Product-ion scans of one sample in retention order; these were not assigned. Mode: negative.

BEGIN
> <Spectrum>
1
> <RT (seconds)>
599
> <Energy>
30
m/z       I
59.015    72
60.021    10
68.999    16
78.961    16
92.927    34
94.930    36
100.939   16
102.961   20
108.907   30
110.903   46
112.985   100
113.977   10
115.032   7
116.921   7
116.971   15
118.925   16
118.965   10
125.066   10
125.874   7
127.010   12
128.954   7
129.090   20
129.960   7
130.080   7
130.949   7
132.951   13
134.949   10
141.021   26
142.979   26
143.044   10
156.991   16
162.834   13
164.840   10
216.998   10
341.082   10
376.086   13
END

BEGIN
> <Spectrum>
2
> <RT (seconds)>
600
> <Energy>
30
m/z       I
59.016    86
60.021    8
68.994    16
70.939    16
71.050    16
78.957    12
87.047    16
89.029    12
92.930    31
100.053   12
100.933   21
101.023   8
102.957   28
108.905   20
110.642   8
110.897   39
111.072   8
112.897   8
112.986   100
115.021   12
116.968   20
127.002   38
129.089   35
130.951   12
132.952   18
141.022   51
142.975   12
143.040   12
156.987   25
162.843   12
173.021   12
179.064   12
208.996   17
324.781   12
341.104   12
528.623   12
END

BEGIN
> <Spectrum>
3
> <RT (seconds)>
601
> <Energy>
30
m/z       I
54.321    7
59.015    100
68.997    37
70.947    7
73.030    11
85.165    7
92.927    15
100.050   11
100.935   15
101.020   15
102.960   15
103.045   16
108.900   37
110.892   11
112.987   66
115.020   11
116.926   9
116.963   11
118.920   7
124.047   11
127.001   36
129.087   22
134.041   7
134.966   7
137.509   7
139.220   7
141.016   56
144.963   8
153.018   7
156.987   52
158.915   11
160.843   11
161.056   11
173.091   11
203.005   11
217.043   11
END

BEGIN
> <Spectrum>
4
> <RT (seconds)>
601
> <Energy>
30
m/z       I
59.015    100
59.654    8
68.990    21
70.944    8
71.012    12
71.051    8
86.127    8
87.004    12
87.035    8
87.056    8
91.567    8
92.933    12
94.927    12
96.958    16
99.044    12
100.934   12
101.025   12
102.953   23
108.904   44
110.894   26
112.897   8
112.988   72
116.923   8
116.971   12
118.926   21
120.047   8
125.121   8
126.999   28
130.951   12
141.014   32
142.973   16
156.981   24
160.837   8
182.987   8
184.870   8
217.008   20
END

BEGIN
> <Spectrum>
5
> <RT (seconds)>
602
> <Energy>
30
m/z       I
59.014    100
68.995    58
81.035    16
83.854    11
85.023    16
90.539    11
92.927    37
94.930    26
96.967    16
100.921   16
101.027   16
102.960   21
108.911   16
110.908   29
112.989   68
114.062   11
116.967   16
118.930   21
118.979   11
127.002   32
128.944   11
129.087   26
129.968   11
132.952   21
134.944   11
135.051   11
136.992   11
141.010   58
156.999   53
158.083   16
162.841   21
164.848   16
202.981   16
217.005   26
316.720   16
368.216   16
END

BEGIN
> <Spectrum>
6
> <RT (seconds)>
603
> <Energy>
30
m/z       I
59.014    100
68.995    49
71.048    10
72.944    10
78.954    13
85.037    10
92.929    33
94.923    20
96.968    13
99.042    10
99.684    7
100.927   20
101.025   10
101.060   11
102.062   10
102.948   10
108.904   30
110.902   22
111.092   10
112.985   33
114.004   7
116.971   13
118.926   16
119.028   16
120.918   10
126.995   26
128.958   10
132.949   13
134.944   16
141.014   69
142.981   16
156.992   33
160.843   13
286.888   10
346.059   16
500.036   13
END

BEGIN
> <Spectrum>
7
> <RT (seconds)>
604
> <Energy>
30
m/z       I
59.015    100
68.993    21
78.960    19
86.995    7
87.013    17
92.922    19
94.924    16
96.972    30
99.049    16
100.933   31
102.945   27
108.903   31
110.902   19
112.989   44
115.952   6
116.923   6
116.963   10
116.986   6
118.933   18
119.346   6
125.027   9
127.006   17
127.088   9
129.084   22
132.949   16
141.016   47
142.975   19
156.986   16
178.940   9
217.008   9
233.171   9
266.102   9
346.055   13
462.061   20
499.998   9
832.488   9
END

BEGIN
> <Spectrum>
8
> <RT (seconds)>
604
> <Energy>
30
m/z       I
59.016    100
65.263    7
68.997    37
72.947    10
78.961    19
87.006    10
92.928    32
94.932    10
96.968    51
98.938    7
99.931    7
100.939   10
101.031   7
101.931   7
102.966   20
103.043   10
108.903   28
110.900   16
112.983   37
114.995   7
116.931   17
116.973   10
119.944   10
127.007   37
129.090   13
132.943   10
134.047   10
134.890   10
134.953   10
141.012   51
156.988   27
170.848   10
240.804   17
266.092   10
462.058   10
500.026   19
END

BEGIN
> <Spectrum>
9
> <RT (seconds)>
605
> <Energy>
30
m/z       I
53.155    6
59.015    100
60.012    9
68.992    9
78.954    9
87.004    9
92.929    15
94.928    18
96.968    30
100.930   9
101.020   12
102.957   9
108.895   15
110.906   12
112.985   24
115.386   6
116.927   15
116.971   6
117.033   9
118.930   6
123.080   6
127.002   18
129.086   9
134.052   15
141.018   51
142.974   15
156.981   12
162.946   9
211.005   9
217.012   15
250.079   9
346.056   18
462.054   15
484.009   9
500.031   30
537.993   9
END

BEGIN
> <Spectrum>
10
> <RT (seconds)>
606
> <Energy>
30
m/z       I
59.015    100
67.256    11
68.993    21
70.950    16
71.016    16
71.048    16
89.030    26
92.931    26
94.928    33
96.972    42
99.046    16
99.926    21
100.931   60
102.956   16
108.906   42
110.902   21
112.988   59
116.933   22
116.970   23
119.664   11
128.951   11
129.088   16
130.946   16
132.958   16
134.049   63
134.944   11
139.961   11
141.020   68
156.989   44
173.017   26
174.999   21
217.001   21
232.042   26
250.065   16
346.054   26
500.012   32
END

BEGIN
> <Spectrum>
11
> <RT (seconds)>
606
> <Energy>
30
m/z       I
59.014    100
72.939    14
78.955    14
87.043    14
92.930    36
96.966    36
98.828    9
98.964    14
100.929   23
101.024   23
102.957   23
108.905   23
110.896   49
112.957   9
112.982   27
116.926   18
116.974   14
124.483   9
126.882   9
127.002   36
127.068   9
128.955   9
134.042   14
141.016   59
142.967   18
162.836   23
188.043   14
217.055   14
260.785   14
346.065   19
462.067   32
484.043   18
500.031   35
522.003   14
537.996   14
595.959   14
END

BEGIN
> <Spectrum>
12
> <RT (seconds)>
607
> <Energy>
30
m/z       I
59.014    100
60.041    9
68.999    19
72.948    9
78.963    12
92.927    31
94.930    16
96.926    12
96.971    28
99.923    9
100.932   25
101.035   12
108.899   12
110.897   22
112.904   9
112.985   12
116.970   19
118.938   6
127.006   22
128.039   6
128.962   9
129.088   6
132.945   6
134.051   6
141.020   28
156.978   34
158.927   9
160.846   19
170.842   9
181.066   16
203.847   12
217.010   9
328.036   9
346.041   9
462.062   9
500.025   22
END

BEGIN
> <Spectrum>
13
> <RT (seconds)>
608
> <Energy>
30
m/z       I
59.015    100
68.998    13
71.051    5
84.199    5
87.041    10
89.030    8
92.922    8
96.969    13
99.055    10
100.935   11
102.960   19
108.909   8
110.901   10
112.986   31
115.036   5
118.928   8
123.045   5
126.996   21
129.016   5
129.095   5
130.953   5
132.952   5
134.043   15
141.018   41
142.614   5
142.978   8
143.046   8
156.989   27
169.058   8
179.862   5
182.974   8
183.039   5
217.006   8
316.720   8
341.089   8
346.069   13
END

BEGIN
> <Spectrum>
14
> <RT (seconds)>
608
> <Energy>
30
m/z       I
59.015    100
70.944    10
86.062    10
92.641    7
92.931    38
94.928    10
96.968    14
99.042    10
100.935   28
101.018   10
102.952   10
103.044   7
106.798   7
108.901   14
110.899   17
112.988   34
113.066   7
116.966   14
118.938   22
118.972   7
120.047   7
120.921   14
127.000   24
127.073   10
129.092   7
130.959   12
132.948   7
134.889   7
141.017   41
156.981   24
181.081   14
217.000   17
336.980   10
462.072   10
521.985   10
641.033   10
END

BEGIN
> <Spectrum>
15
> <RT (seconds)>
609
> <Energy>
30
m/z       I
59.016    100
68.986    11
71.021    11
72.947    14
82.639    7
87.009    11
92.929    39
94.928    29
96.018    11
96.964    21
100.930   21
101.033   11
102.957   29
108.908   43
110.026   7
110.898   14
112.982   32
116.971   14
118.915   11
120.039   7
123.045   14
125.064   7
125.874   7
127.001   32
129.095   7
130.091   7
130.939   11
132.958   11
134.867   7
134.940   7
141.017   36
142.975   11
156.990   29
160.843   11
181.076   18
217.000   18
END

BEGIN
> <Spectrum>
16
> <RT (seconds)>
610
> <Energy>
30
m/z       I
59.013    100
70.951    10
87.009    10
89.025    10
92.650    6
92.932    26
94.924    10
96.923    10
99.047    10
100.931   19
101.029   16
102.937   10
102.957   14
108.901   23
110.899   29
112.897   6
112.985   19
114.025   6
116.934   6
116.974   13
117.806   6
118.933   16
118.958   6
127.000   10
130.939   6
132.937   13
134.047   13
141.020   29
142.970   10
148.492   6
155.080   6
156.986   25
158.893   6
160.841   10
173.001   10
219.842   10
END

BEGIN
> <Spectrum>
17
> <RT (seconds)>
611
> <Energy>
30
m/z       I
59.017    100
66.395    8
70.947    16
72.942    12
74.143    8
86.059    12
89.022    12
94.926    32
97.066    12
100.931   20
101.027   20
102.956   22
104.954   12
108.897   48
112.984   44
116.973   16
118.932   12
127.000   24
132.944   28
134.922   12
136.029   8
141.016   65
142.970   8
157.005   17
158.637   8
158.941   12
158.995   12
160.833   8
160.965   8
162.845   8
164.927   8
216.991   16
217.052   8
260.767   8
316.725   12
958.212   12
END

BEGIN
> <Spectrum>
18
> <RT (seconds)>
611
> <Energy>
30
m/z       I
59.015    100
59.187    8
68.996    21
70.946    12
71.008    8
72.945    17
80.930    12
81.038    12
87.010    12
92.928    38
94.932    38
96.778    8
99.931    8
100.937   31
101.040   8
102.955   29
104.949   12
110.899   33
112.900   8
112.987   42
114.007   8
115.022   8
116.925   21
116.969   10
118.930   25
118.966   17
127.000   33
128.670   8
132.948   13
134.045   12
141.018   62
156.985   12
160.843   12
217.042   15
260.787   12
346.047   12
END

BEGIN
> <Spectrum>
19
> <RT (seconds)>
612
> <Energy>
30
m/z       I
57.132    8
59.015    100
67.526    8
86.059    12
92.926    21
94.926    34
100.042   12
102.952   21
103.576   8
108.906   29
110.896   12
112.897   8
112.986   54
116.044   8
116.961   8
118.928   12
120.923   17
125.866   8
125.891   9
127.000   25
128.955   12
134.029   8
137.014   8
138.160   8
141.018   50
142.978   12
146.939   12
156.982   21
160.851   12
160.922   12
162.833   21
163.047   8
164.833   8
179.055   8
192.943   8
216.996   21
END

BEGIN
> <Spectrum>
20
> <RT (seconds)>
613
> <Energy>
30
m/z       I
59.015    100
70.939    10
80.546    7
86.059    10
89.020    10
92.928    38
94.925    10
96.934    10
96.968    10
100.933   34
101.024   8
102.955   14
108.896   33
110.900   38
111.032   7
112.982   17
116.940   7
116.979   14
117.023   7
118.923   24
118.969   7
127.009   10
130.946   7
132.952   28
141.012   31
142.921   10
142.978   10
144.978   7
145.793   7
156.999   21
157.061   7
162.946   7
164.831   10
170.005   7
178.940   7
464.007   10
END

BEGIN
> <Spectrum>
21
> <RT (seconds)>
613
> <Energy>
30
m/z       I
59.013    100
60.610    7
70.947    7
71.021    11
89.022    11
92.929    25
99.937    7
100.936   36
101.021   7
101.931   7
102.948   18
108.900   27
110.895   32
111.079   7
112.982   32
116.982   7
118.930   21
118.979   7
120.926   19
127.002   21
130.946   7
134.047   7
141.014   50
142.962   7
152.877   7
156.981   11
158.989   11
164.842   7
168.850   7
170.833   7
173.017   11
181.071   11
182.843   11
184.840   7
191.910   7
200.928   7
END

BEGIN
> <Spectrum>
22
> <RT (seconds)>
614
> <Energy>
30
m/z       I
59.016    100
85.030    19
89.025    14
92.925    71
94.931    14
96.965    14
97.025    14
100.035   10
100.928   24
101.029   19
102.955   21
104.963   14
108.904   57
109.040   10
110.902   43
112.892   14
112.983   14
115.009   14
116.931   33
116.969   19
118.934   19
120.928   19
127.000   33
132.945   14
134.942   14
138.488   10
141.014   52
142.966   10
143.718   10
144.018   10
156.992   29
174.992   19
223.110   14
252.963   11
298.786   14
952.206   14
END

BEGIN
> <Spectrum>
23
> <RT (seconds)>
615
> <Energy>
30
m/z       I
55.352    6
59.015    100
61.015    6
78.960    9
92.933    15
97.066    9
99.001    6
99.042    9
100.930   15
101.024   9
102.960   9
108.900   24
110.893   11
112.891   6
112.983   9
114.004   6
116.974   15
118.928   9
120.931   12
127.008   12
127.072   6
130.941   9
131.069   6
134.944   6
141.013   27
142.966   6
151.056   6
155.637   6
156.999   15
159.003   9
160.841   12
162.834   15
169.704   6
181.067   12
202.979   12
217.015   9
END

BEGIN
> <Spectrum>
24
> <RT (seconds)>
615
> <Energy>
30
m/z       I
59.015    100
68.996    14
78.956    14
92.932    38
94.922    24
100.930   24
102.956   36
108.895   19
110.899   19
111.306   10
112.968   10
115.015   10
116.929   14
117.026   10
118.934   19
118.969   10
119.034   14
125.061   10
127.002   62
129.102   14
132.945   10
141.020   57
142.973   19
143.874   14
144.906   10
154.071   10
156.995   57
158.937   10
158.985   10
160.837   14
173.008   22
181.066   24
216.990   24
316.725   14
426.023   14
674.406   14
END

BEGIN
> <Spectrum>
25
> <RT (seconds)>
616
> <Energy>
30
m/z       I
59.018    100
64.594    7
69.000    7
69.851    7
74.937    7
92.932    13
94.924    10
96.968    13
100.931   13
100.952   10
102.959   25
104.948   7
108.899   13
110.899   23
112.987   10
116.927   7
116.961   30
118.931   17
118.973   13
119.033   13
120.930   7
127.001   37
128.961   10
129.106   7
130.957   7
132.941   10
134.037   7
135.922   7
140.010   7
141.017   27
142.967   17
156.988   27
160.839   13
162.836   13
202.968   13
217.003   17
END

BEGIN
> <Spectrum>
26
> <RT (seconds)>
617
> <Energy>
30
m/z       I
59.013    100
59.862    7
78.957    11
92.927    19
94.931    26
100.046   11
100.937   15
101.031   16
102.501   7
108.903   15
110.900   43
112.984   22
116.977   11
117.734   7
118.926   15
118.972   7
125.039   7
127.011   21
128.039   7
128.999   11
131.949   7
132.946   19
134.051   7
136.540   7
141.020   48
142.989   7
143.075   7
154.103   7
155.084   7
156.992   52
162.843   11
165.050   11
170.966   7
181.054   7
217.018   22
341.127   11
END

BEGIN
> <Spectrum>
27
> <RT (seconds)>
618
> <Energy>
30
m/z       I
59.016    100
70.034    8
70.950    8
78.963    8
79.955    8
89.022    17
92.927    38
94.927    21
100.941   13
101.021   13
102.962   17
108.900   34
110.895   25
112.901   8
112.988   23
116.930   17
117.010   8
118.935   8
118.966   21
119.031   8
127.008   21
127.079   8
128.959   8
130.959   17
131.095   8
134.952   13
141.017   72
142.972   17
156.988   34
158.091   8
158.973   8
162.830   8
172.987   8
173.016   8
179.051   8
217.018   24
END

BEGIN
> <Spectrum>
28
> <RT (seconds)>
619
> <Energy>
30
m/z       I
59.017    100
70.945    13
72.939    17
87.013    10
92.931    35
94.928    35
100.932   13
101.031   9
102.957   22
108.899   17
110.904   48
111.085   9
112.978   9
116.970   24
118.968   9
123.260   9
124.955   9
125.079   9
126.091   9
126.999   26
128.003   9
128.966   13
132.949   13
134.045   13
141.020   43
156.999   26
160.836   13
162.830   9
163.469   9
165.633   9
170.937   9
171.038   9
174.994   9
197.943   9
217.013   13
764.107   13
END

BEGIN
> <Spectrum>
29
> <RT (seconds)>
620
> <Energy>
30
m/z       I
52.015    10
59.015    100
68.995    15
84.047    40
89.020    30
92.931    35
94.925    40
96.965    15
100.934   25
101.031   10
102.953   34
103.042   15
108.901   45
110.906   30
112.899   15
112.987   15
115.002   10
116.975   20
118.930   20
119.031   10
127.007   30
127.151   10
127.876   15
129.084   10
130.933   15
141.013   51
142.970   15
145.885   10
146.867   10
149.103   10
154.083   15
156.984   25
162.963   10
174.979   15
217.007   30
305.025   15
END

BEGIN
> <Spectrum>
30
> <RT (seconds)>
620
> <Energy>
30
m/z       I
51.130    8
57.941    8
59.015    100
60.019    8
70.945    19
74.324    8
84.048    12
86.062    12
92.929    52
94.919    16
102.954   28
104.955   12
108.900   49
110.899   28
112.080   8
113.002   24
113.978   8
115.043   8
116.965   8
118.948   8
127.004   24
128.959   8
130.942   8
133.531   8
141.017   40
142.970   12
146.986   12
157.005   12
160.841   16
181.065   12
202.979   8
204.078   8
208.998   8
217.023   24
262.105   12
529.932   12
END

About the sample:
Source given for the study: Drosophila melanogaster
Acquired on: Waters Xevo QTofMS
Run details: age: 7 days; sex: male; genotype: wild-type; organism: Drosophila melanogaster; straine: w1118
Study: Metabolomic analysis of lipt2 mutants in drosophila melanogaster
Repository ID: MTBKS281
